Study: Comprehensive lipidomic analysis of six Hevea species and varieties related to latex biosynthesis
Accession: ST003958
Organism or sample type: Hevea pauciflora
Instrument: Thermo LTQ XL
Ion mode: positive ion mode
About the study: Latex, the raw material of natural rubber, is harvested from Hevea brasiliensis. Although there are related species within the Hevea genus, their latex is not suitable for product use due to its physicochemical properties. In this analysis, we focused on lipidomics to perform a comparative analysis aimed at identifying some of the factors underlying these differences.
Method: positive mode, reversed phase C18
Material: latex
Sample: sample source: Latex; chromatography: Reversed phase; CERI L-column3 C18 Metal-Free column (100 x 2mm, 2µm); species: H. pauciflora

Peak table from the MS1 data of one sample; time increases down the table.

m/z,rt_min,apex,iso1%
993.4,27.55,4.6e3,-
793.2,27.62,7.6e3,-
359.0,27.62,6.9e3,-
1181.1,27.62,3.5e3,-
891.8,27.69,6.8e3,-
639.2,27.69,4.5e3,-
963.7,27.76,8.3e3,-
714.6,27.76,7.5e3,-
355.2,27.76,6.8e3,-
327.3,27.76,5.5e3,-
855.7,27.82,7.4e3,-
565.5,27.89,6.0e3,-
935.8,27.89,6.0e3,-
975.3,27.89,5.6e3,-
790.4,27.89,4.7e3,-
866.8,27.96,8.9e3,-
867.8,27.96,8.3e3,-
503.1,27.96,6.1e3,-
790.3,28.03,6.3e3,-
401.1,28.03,5.0e3,-
445.1,28.09,7.3e3,-
299.1,28.09,5.9e3,-
519.1,28.09,5.7e3,-
688.2,28.09,3.7e3,-
1317.1,28.16,7.2e3,-
1345.1,28.16,5.4e3,-
1031.5,28.16,4.3e3,85
249.1,28.23,6.9e3,-
219.2,28.23,5.7e3,-
1096.3,28.23,3.8e3,-
975.3,28.30,7.6e3,-
349.2,28.30,6.8e3,-
885.3,28.30,6.8e3,-
746.3,28.36,6.6e3,-
297.1,28.36,4.8e3,-
1012.5,28.36,4.1e3,-
355.2,28.43,8.4e3,-
1259.1,28.50,6.9e3,-
976.3,28.50,5.7e3,-
281.1,28.50,5.2e3,-
359.0,28.50,5.1e3,-
789.2,28.57,7.8e3,-
894.8,28.63,7.4e3,-
920.9,28.70,8.9e3,75
429.1,28.70,7.7e3,-
532.4,28.70,6.0e3,-
223.1,28.77,9.2e3,-
698.2,28.77,7.8e3,-
415.1,28.77,4.9e3,-
1127.0,28.84,9.2e3,-
281.1,28.84,6.8e3,-
209.1,28.84,6.1e3,-
596.2,28.84,5.0e3,-
503.1,28.90,7.1e3,-
1174.3,28.90,6.5e3,-
702.6,28.90,4.1e3,-
1272.4,28.97,9.2e3,-
369.1,28.97,6.7e3,-
687.2,28.97,6.5e3,-
809.2,28.97,6.4e3,-
948.9,29.04,8.8e3,-
341.1,29.04,8.7e3,-
221.1,29.04,6.9e3,-
1248.8,29.04,5.1e3,-
299.1,29.11,5.6e3,-
964.9,29.17,6.7e3,-
1046.9,29.24,5.7e3,-
327.3,29.24,5.7e3,-
1361.9,29.24,5.1e3,-
281.1,29.31,6.0e3,-
249.1,29.38,6.5e3,-
790.3,29.38,4.6e3,-
1571.9,29.44,9.0e3,-
331.2,29.44,7.1e3,-
1469.9,29.44,7.0e3,-
965.9,29.44,5.7e3,-
1461.3,29.51,8.2e3,-
1506.9,29.51,8.1e3,-
1146.6,29.51,5.4e3,-
928.4,29.51,3.4e3,-
1581.0,29.58,7.8e3,108
1005.3,29.58,7.2e3,-
1096.3,29.58,5.0e3,-
783.4,29.64,4.3e3,-
763.4,29.71,6.2e3,-
597.3,29.71,5.5e3,-
596.2,29.78,5.8e3,-
793.2,29.85,6.7e3,-
1031.5,29.85,5.2e3,-
249.9,29.85,3.2e3,-
1248.1,29.91,6.9e3,-
487.3,29.91,5.2e3,-
1129.9,29.98,9.2e3,-
1249.2,29.98,8.6e3,103
1081.3,30.05,7.9e3,-
281.1,30.05,4.5e3,-
1247.1,30.12,5.7e3,-
221.1,30.12,4.8e3,-
993.4,30.12,3.1e3,-
401.1,30.18,4.6e3,-
503.1,30.25,6.4e3,-
1260.6,30.32,4.7e3,-
928.2,30.39,9.5e3,-
1081.3,30.46,4.3e3,-
746.3,30.52,5.5e3,-
281.1,30.52,4.5e3,-
1002.3,30.52,3.2e3,-
1012.5,30.52,3.0e3,-
213.1,30.52,1.9e3,-
532.4,30.59,6.0e3,-
1096.3,30.59,4.1e3,-
359.0,30.66,6.8e3,-
249.1,30.66,4.9e3,-
1025.3,30.66,3.2e3,-
223.1,30.73,6.5e3,-
639.2,30.73,4.6e3,-
790.4,30.80,4.9e3,-
738.2,30.80,2.5e3,-
297.1,30.80,2.3e3,-
705.6,30.86,8.2e3,53
341.1,30.86,7.4e3,-
203.1,30.86,2.7e3,-
905.2,30.93,6.4e3,-
429.1,30.93,5.9e3,-
737.2,30.97,3.7e3,-
519.2,30.97,9.0e3,-
767.3,30.97,7.6e3,-
829.2,30.97,2.9e3,-
415.1,30.99,3.6e3,-
345.1,31.00,4.9e3,-
814.2,31.00,4.5e3,-
503.1,31.00,3.0e3,-
993.4,31.05,2.5e3,-
813.2,31.06,7.6e3,-
807.2,31.06,7.5e3,-
1004.3,31.06,4.5e3,-
792.2,31.06,3.9e3,-
532.4,31.06,3.9e3,-
790.4,31.09,5.2e3,-
597.3,31.09,3.4e3,-
349.2,31.09,3.3e3,-
663.5,31.10,8.6e3,42
699.6,31.10,6.0e3,56
249.1,31.10,4.2e3,-
721.5,31.10,3.5e3,-
768.3,31.10,2.7e3,-
728.7,31.13,3.9e3,54
281.1,31.13,3.8e3,-
341.1,31.15,5.5e3,-
299.1,31.15,5.2e3,-
791.4,31.18,4.1e3,-
209.1,31.19,3.7e3,-
401.1,31.21,5.0e3,-
520.2,31.21,3.6e3,-
345.1,31.21,3.1e3,-
226.9,31.23,6.4e3,-
1303.3,31.23,3.2e3,-
1129.9,31.26,6.8e3,-
219.2,31.26,4.0e3,-
361.0,31.26,2.8e3,-
281.1,31.28,3.8e3,-
226.9,31.32,5.5e3,-
341.1,31.33,5.9e3,-
331.2,31.33,3.2e3,-
520.2,31.33,3.0e3,-
249.1,31.33,2.8e3,-
349.2,31.34,3.4e3,-
209.1,31.34,3.0e3,-
330.8,31.36,4.8e3,-
503.1,31.41,3.3e3,-
225.0,31.43,2.4e3,-
242.9,31.45,3.3e3,-
1146.6,31.45,2.7e3,-
745.3,31.46,3.3e3,-
791.4,31.46,2.0e3,-
519.2,31.47,6.1e3,31
281.1,31.47,3.7e3,-
791.2,31.50,3.3e3,-
497.2,31.57,3.4e3,-
225.0,31.57,1.9e3,-
341.1,31.59,4.9e3,-
330.8,31.59,3.8e3,-
341.1,31.64,4.0e3,-
209.1,31.64,2.7e3,-
519.2,31.66,6.1e3,-
429.1,31.67,5.3e3,-
359.0,31.68,4.7e3,-
767.3,31.68,2.8e3,-
341.1,31.69,4.2e3,-
281.1,31.74,3.7e3,-
341.1,31.76,5.8e3,-
227.0,31.77,2.8e3,-
415.1,31.77,2.7e3,-
221.1,31.81,3.7e3,-
281.1,31.81,3.6e3,-
225.0,31.81,1.6e3,-
299.1,31.84,5.0e3,-
401.1,31.84,3.1e3,-
355.1,31.86,6.4e3,-
503.1,31.86,3.7e3,-
223.1,31.86,2.6e3,-
519.2,31.91,3.8e3,-
341.1,31.92,5.3e3,-
1146.6,31.95,3.6e3,-
225.0,31.95,2.1e3,-
219.2,31.96,3.0e3,-
221.0,31.96,2.4e3,-
223.1,31.96,2.2e3,-
281.1,31.99,3.7e3,-
341.1,32.05,5.6e3,-
221.1,32.06,3.0e3,-
281.1,32.18,3.3e3,-
221.1,32.19,2.7e3,-
288.9,32.24,2.9e3,-
355.1,32.30,8.3e3,-
429.1,32.30,4.9e3,-
221.1,32.30,4.6e3,-
209.1,32.34,2.4e3,-
341.1,32.38,3.8e3,-
341.1,32.42,4.9e3,-
221.0,32.42,3.3e3,-
519.2,32.45,2.4e3,-
341.1,32.50,4.9e3,-
221.1,32.50,4.1e3,-
223.1,32.52,2.3e3,-
1129.9,32.59,5.7e3,-
282.9,32.59,2.6e3,-
281.1,32.61,2.5e3,-
221.0,32.62,3.3e3,-
223.1,32.69,2.7e3,-
221.0,32.71,3.0e3,-
350.9,32.78,3.5e3,-
429.1,32.81,3.6e3,-
341.1,32.82,4.9e3,-
359.0,32.89,4.3e3,-
503.1,32.90,3.2e3,-
219.2,32.92,1.9e3,-
415.1,32.97,3.2e3,-
429.1,33.03,5.4e3,-
255.9,33.03,4.0e3,-
221.0,33.03,3.5e3,-
225.0,33.03,2.1e3,-
341.1,33.04,3.8e3,-
1129.9,33.05,5.3e3,-
1106.6,33.07,3.9e3,-
1146.6,33.07,2.8e3,-
341.1,33.09,3.0e3,-
503.1,33.11,3.4e3,-
282.9,33.12,4.2e3,-
221.1,33.12,3.6e3,-
401.1,33.14,2.3e3,-
341.1,33.18,3.6e3,-
288.9,33.20,2.0e3,-
281.1,33.23,2.8e3,-
1129.9,33.24,5.7e3,-
219.2,33.24,3.5e3,-
299.1,33.26,5.2e3,-
341.1,33.26,4.1e3,-
221.1,33.28,4.0e3,-
341.1,33.34,4.6e3,-
341.1,33.38,3.8e3,-
219.2,33.39,2.4e3,-
221.1,33.42,3.4e3,-
223.1,33.42,3.2e3,-
401.0,33.45,2.0e3,-
359.0,33.46,4.8e3,-
281.1,33.48,2.5e3,-
1146.6,33.49,3.0e3,-
1181.1,33.54,1.8e3,-
341.1,33.59,4.8e3,-
355.1,33.60,7.4e3,-
341.1,33.70,3.7e3,-
1106.6,33.74,3.7e3,-
282.9,33.76,2.4e3,-
221.1,33.77,4.1e3,-
401.0,33.78,2.1e3,-
219.2,33.78,1.8e3,-
281.1,33.82,3.0e3,-
221.1,33.85,4.4e3,-
223.1,33.85,2.1e3,-
401.1,33.91,2.3e3,-
299.1,33.94,4.8e3,-
415.1,33.94,1.8e3,-
255.9,33.96,3.4e3,-
282.9,33.97,2.5e3,-
1129.9,33.98,5.8e3,-
503.1,33.98,3.3e3,-
341.1,34.00,3.3e3,-
429.1,34.06,5.1e3,-
221.1,34.07,4.0e3,-
341.1,34.09,3.2e3,-
281.0,34.11,4.8e3,-
503.1,34.13,3.1e3,-
341.1,34.16,4.0e3,-
359.0,34.21,4.9e3,-
341.1,34.21,4.2e3,-
221.1,34.25,3.5e3,-
1146.6,34.27,3.1e3,-
341.1,34.33,3.4e3,-
359.0,34.35,3.7e3,-
355.1,34.39,7.1e3,-
221.1,34.39,4.3e3,-
219.1,34.44,1.6e3,-
415.0,34.55,5.3e3,-
359.0,34.63,4.0e3,-
1146.6,34.66,2.7e3,-
415.0,34.68,4.3e3,-
341.1,34.73,2.9e3,-
1146.6,34.74,2.6e3,-
281.0,34.75,3.8e3,-
255.9,34.77,2.0e3,-
341.1,34.85,3.9e3,-
